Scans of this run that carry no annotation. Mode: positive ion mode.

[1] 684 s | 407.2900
#Product m/z	I %
69.9069	2
90.0556	2
95.0858	3
195.0736	3
257.1170	4
267.1745	6
268.1809	79
269.1875	12
299.1668	3
305.7451	4
339.9464	3
407.2930	100

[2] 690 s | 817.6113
#Product m/z	I %
213.1260	3
267.1734	17
268.1811	21
269.1894	6
391.2985	3
409.3091	100
410.3127	9
782.6586	2

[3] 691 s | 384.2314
#Product m/z	I %
249.1484	5
305.2097	100
306.2130	20
313.2720	93
314.2747	20
328.2637	8
331.2822	56
332.2864	10
346.2761	7
353.2642	48
354.2679	10
354.3349	8
357.2985	7
369.2403	7

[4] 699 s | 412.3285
#Product m/z	I %
69.0705	10
173.0957	8
195.1151	10
213.1257	49
227.1422	12
267.1720	48
268.1790	37
269.1842	14
270.1896	15
311.2350	10
323.2376	11
393.3132	100
394.3177	42
412.3271	67

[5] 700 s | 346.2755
#Product m/z	I %
75.0265	100
76.0261	3
93.0369	35
117.0729	25
230.2102	5
242.2285	5
260.2404	2
286.2187	44
287.2208	7
304.2290	62
305.2318	10

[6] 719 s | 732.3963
#Product m/z	I %
65.9517	5
69.0705	8
151.0387	28
185.0698	7
235.1328	42
237.0798	12
241.0851	100
282.1109	9
283.9338	6
297.1470	81
338.1722	14
448.0513	6
682.1025	8

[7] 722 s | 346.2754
#Product m/z	I %
75.0264	100
93.0367	33
117.0727	23
230.2111	3
242.2294	2
286.2183	46
287.2226	6
304.2288	65
305.2315	10

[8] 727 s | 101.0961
#Product m/z	I %
58.0656	18
59.0610	100
74.0966	17
98.1045	12

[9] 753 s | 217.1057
#Product m/z	I %
83.0496	7
111.0443	28
155.0705	38
173.0809	31
217.1043	100

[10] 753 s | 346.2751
#Product m/z	I %
75.0265	100
76.0261	4
93.0369	31
117.0730	24
230.2110	5
242.2295	4
260.2411	2
286.2187	44
287.2213	8
304.2292	66
305.2317	11

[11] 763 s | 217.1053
#Product m/z	I %
96.9295	4
111.0439	7
152.1641	4
155.0692	31
173.0800	32
217.1043	100

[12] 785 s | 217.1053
#Product m/z	I %
90.0210	4
155.0701	12
173.0808	12
217.1043	100

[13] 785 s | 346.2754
#Product m/z	I %
75.0265	100
76.0260	2
93.0368	34
117.0728	26
230.2109	5
242.2291	4
260.2399	3
286.2184	45
287.2206	7
304.2290	73
305.2312	11

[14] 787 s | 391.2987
#Product m/z	I %
75.0264	8
90.0224	6
93.0367	4
117.0729	9
118.8380	5
149.0227	100
268.1826	12
391.2987	30

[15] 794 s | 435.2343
#Product m/z	I %
51.0333	6
72.9143	5
72.9184	6
80.1152	8
101.1140	6
157.0831	100
301.1411	14
304.8036	8
366.7160	9
391.2979	29

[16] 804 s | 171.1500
#Product m/z	I %
72.0446	9
73.9747	8
89.0711	42
171.1488	100

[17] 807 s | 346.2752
#Product m/z	I %
75.0265	100
76.0259	3
93.0369	33
117.0729	25
230.2110	5
242.2290	4
260.2406	3
286.2188	43
287.2220	7
304.2292	74
305.2322	14

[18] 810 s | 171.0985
#Product m/z	I %
50.9054	5
72.0449	8
89.0709	27
113.9271	6
171.0990	100

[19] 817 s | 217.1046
#Product m/z	I %
111.0440	5
155.0701	16
173.0808	16
217.1042	100

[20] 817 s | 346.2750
#Product m/z	I %
75.0265	100
76.0261	3
93.0368	35
117.0729	25
230.2104	4
242.2284	4
260.2404	3
286.2186	41
287.2207	6
304.2290	73
305.2312	13

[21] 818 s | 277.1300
#Product m/z	I %
92.0839	3
105.0181	4
115.0388	20
129.0179	18
133.0491	7
141.1423	3
157.0489	100
164.1252	4

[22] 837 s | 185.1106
#Product m/z	I %
69.0452	46
75.0265	50
93.0369	24
143.0631	100
144.0643	2
167.0992	73
168.1015	4
169.0792	7
185.1113	49

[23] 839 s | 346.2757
#Product m/z	I %
75.0265	100
93.0369	20
117.0731	19
230.2119	5
242.2293	2
286.2186	47
287.2212	7
304.2288	54
305.2307	9

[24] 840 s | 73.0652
#Product m/z	I %
56.0500	21
56.8731	16
68.3461	14
68.9643	16
73.0652	100

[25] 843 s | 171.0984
#Product m/z	I %
69.0702	11
72.0449	9
83.0853	6
89.0709	10
93.0697	6
107.0853	7
125.0965	8
171.0987	100

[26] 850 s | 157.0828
#Product m/z	I %
56.9655	3
69.0705	3
72.9166	3
74.9379	23
90.0185	2
92.9485	4
95.0859	2
97.0646	3
97.9913	2
102.0916	5
115.9638	99
128.8729	3
133.9743	4
157.0830	100

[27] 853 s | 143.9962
#Product m/z	I %
56.9655	13
61.0079	7
70.0131	42
79.0182	100
81.0148	2
84.9600	25
88.0234	45
100.1124	4
103.9557	11
121.9658	8

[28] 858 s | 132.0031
#Product m/z	I %
56.9654	2
78.9993	6
79.0182	5
88.0045	100
89.0021	41
97.0096	47
98.0073	17
98.9613	6
100.0146	4
100.9568	3
113.9635	2
115.9639	92
116.9728	4
117.9593	36

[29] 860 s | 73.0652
#Product m/z	I %
51.1411	5
52.8761	7
55.0549	7
56.0501	11
59.9170	6
61.3129	5
63.8965	6
73.0652	100

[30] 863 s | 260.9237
#Product m/z	I %
113.9636	21
137.9642	39
154.9319	30
172.9431	37
173.0488	13
176.0005	27
191.0585	100
195.9582	14
219.0311	22
219.0540	59
219.8963	47
220.9071	25
237.9082	74
237.9350	28

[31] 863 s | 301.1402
#Product m/z	I %
113.9641	7
189.0082	6
206.8873	9
208.8836	6
218.8679	10
218.9105	11
219.8968	53
236.8766	44
236.9207	9
236.9504	20
237.9077	100
245.1151	32
254.8867	8
301.1416	29

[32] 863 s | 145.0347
#Product m/z	I %
62.9296	4
72.0094	2
78.9975	5
81.0146	5
84.9598	3
85.9457	4
90.0197	4
97.0078	3
100.1122	21
103.9558	23
104.0088	27
121.9660	17
122.0191	100
126.9718	10

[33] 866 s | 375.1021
#Product m/z	I %
72.9376	4
73.0471	6
81.0704	6
91.8591	5
113.9636	100
131.9742	5
137.0621	4
193.9207	17
208.8419	5
211.1475	6
211.9305	28
231.1044	18
249.1147	5
288.8380	10

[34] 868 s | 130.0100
#Product m/z	I %
69.0704	2
70.9423	4
72.9376	5
77.9991	4
78.9973	3
87.0043	41
88.0045	4
88.0760	2
96.0094	5
97.0090	4
111.9684	9
112.9668	5
113.9636	100
115.9639	4

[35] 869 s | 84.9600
#Product m/z	I %
56.9653	40
67.0170	63
67.0547	19
84.9602	100

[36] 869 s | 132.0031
#Product m/z	I %
72.9376	100
73.0653	4
78.9995	3
88.0045	66
89.0022	29
90.9479	29
97.0097	39
98.0074	17
98.9614	4
113.9636	83
114.9666	3
115.9640	60
116.9722	4
117.9594	24

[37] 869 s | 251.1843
#Product m/z	I %
59.0498	26
98.9844	5
101.0600	11
105.0338	4
113.9637	12
120.0569	4
130.9663	12
149.0228	100
155.9745	4
187.0271	4
194.9405	16
210.9508	6
226.9259	4
228.9219	20

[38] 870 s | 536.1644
#Product m/z	I %
73.0472	10
90.0215	6
149.0445	51
167.0555	12
267.7032	5
274.7945	6
281.0504	38
292.8340	8
299.0603	100
302.8180	6
344.9748	22
411.9329	6
509.7220	6
526.8412	6

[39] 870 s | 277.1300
#Product m/z	I %
105.0184	5
115.0389	20
129.0179	16
133.0492	9
157.0490	100
173.8688	11
179.8800	5
191.8794	5
197.8902	14
213.9214	24
223.8695	10
235.8692	28
253.8798	71
254.8839	6

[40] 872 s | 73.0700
#Product m/z	I %
53.4214	100
67.4043	76

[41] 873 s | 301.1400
#Product m/z	I %
206.8869	30
208.8833	29
218.8663	29
219.8976	58
224.8982	17
226.8937	9
236.8772	77
237.8829	8
237.9072	100
245.1173	20
254.8874	28
255.8826	6
255.9186	8
301.1384	59

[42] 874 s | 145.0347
#Product m/z	I %
62.9295	3
78.9974	4
81.0146	2
84.9601	4
85.9457	5
97.0077	2
100.1122	10
103.9557	19
104.0088	32
121.9661	13
122.0191	100
126.9554	2
126.9719	10

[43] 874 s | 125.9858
#Product m/z	I %
56.9652	5
67.0546	3
67.9352	13
69.0703	3
79.0548	3
81.0702	14
84.9378	5
84.9600	100
85.9457	13
90.0203	3
108.9612	4
109.0648	4
109.1009	3

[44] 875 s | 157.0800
#Product m/z	I %
56.9654	27
69.0704	6
74.9381	22
78.9974	25
97.0078	11
97.9915	5
106.9919	51
111.0801	5
111.9685	25
113.9637	4
115.9639	100
125.0022	15
133.9745	4
157.0829	45

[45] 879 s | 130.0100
#Product m/z	I %
69.0704	3
70.9424	4
72.9376	6
77.9992	4
78.9974	4
87.0044	44
88.0045	4
88.0760	4
96.0096	6
97.0081	3
111.9684	9
112.9666	5
113.9637	100
115.9639	3

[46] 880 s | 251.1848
#Product m/z	I %
59.0498	22
98.9845	10
101.0600	5
113.9638	5
120.0572	5
130.9665	15
149.0229	100
162.0997	4
177.0543	4
187.0274	4
192.9400	5
194.9411	14
210.9511	15
228.9230	14

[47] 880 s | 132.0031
#Product m/z	I %
60.0450	2
72.9376	100
73.0652	5
78.9995	3
88.0045	47
89.0022	18
90.9479	24
97.0097	24
98.0074	10
98.9614	3
113.9636	83
115.9639	43
116.9718	2
117.9594	16

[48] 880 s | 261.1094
#Product m/z	I %
84.9598	12
175.9996	16
179.0015	15
191.0363	24
191.0585	32
197.0115	14
219.0313	25
219.0538	31
219.8977	45
220.9060	30
237.9081	100
237.9332	15
238.9423	15
261.1095	45

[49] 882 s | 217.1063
#Product m/z	I %
69.0704	30
83.0496	11
101.0597	8
111.0440	36
111.1169	18
128.9504	8
129.0695	8
131.0018	8
155.0697	63
157.9655	8
173.0802	66
176.9842	12
177.0058	8
217.1046	100

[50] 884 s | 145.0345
#Product m/z	I %
62.9296	3
67.9354	3
78.9974	5
84.9600	6
85.0288	2
85.9456	6
97.0078	2
99.0442	2
100.1122	13
103.9557	14
104.0087	27
121.9660	10
122.0191	100
126.9717	12

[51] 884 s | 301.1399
#Product m/z	I %
84.9601	9
206.8883	25
208.8831	15
218.8679	24
218.9407	9
219.8969	59
224.8990	8
226.8936	11
236.8770	66
236.9503	11
237.9078	100
245.1172	32
254.8885	33
301.1394	74

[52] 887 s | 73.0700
#Product m/z	I %
53.4228	89
54.0718	92
55.0547	96
56.0502	87
56.1315	96
62.6993	100

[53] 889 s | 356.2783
#Product m/z	I %
66.0014	4
73.0472	7
83.9095	5
87.0168	5
118.0778	9
161.0955	63
175.1116	7
176.1197	22
177.0902	37
198.0335	7
205.9859	6
224.1811	5
249.1837	100
307.1731	5

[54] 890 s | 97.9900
#Product m/z	I %
56.9654	91
72.9152	6
72.9375	70
81.0702	8
87.0043	100
90.9479	23
96.0097	13

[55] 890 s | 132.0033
#Product m/z	I %
60.0450	3
72.9376	100
73.0652	4
88.0045	13
89.0022	6
90.9479	24
97.0096	8
98.0073	3
113.9636	77
115.9639	14
117.9592	5

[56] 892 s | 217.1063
#Product m/z	I %
69.0703	40
83.0494	13
89.0598	9
101.0599	11
111.0440	41
111.1167	32
129.0542	9
129.0693	11
131.0011	9
155.0697	76
158.9731	8
173.0803	74
176.9840	14
217.1047	100

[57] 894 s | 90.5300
#Product m/z	I %
56.9654	100
72.0812	33
72.9763	4
79.0183	12

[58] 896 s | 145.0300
#Product m/z	I %
62.9295	3
78.9973	5
84.9600	5
85.0286	2
85.9458	3
97.0079	3
100.1121	10
103.9556	10
104.0088	29
121.9660	8
122.0191	100
126.9718	6

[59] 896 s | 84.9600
#Product m/z	I %
56.9654	100
66.0425	14
67.0171	57
67.0546	21
84.9599	76

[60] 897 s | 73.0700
#Product m/z	I %
52.5179	50
55.0548	62
56.0500	100
61.6164	49

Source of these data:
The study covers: Bacteria, Fungi
MS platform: Q Exactive Plus
Preparation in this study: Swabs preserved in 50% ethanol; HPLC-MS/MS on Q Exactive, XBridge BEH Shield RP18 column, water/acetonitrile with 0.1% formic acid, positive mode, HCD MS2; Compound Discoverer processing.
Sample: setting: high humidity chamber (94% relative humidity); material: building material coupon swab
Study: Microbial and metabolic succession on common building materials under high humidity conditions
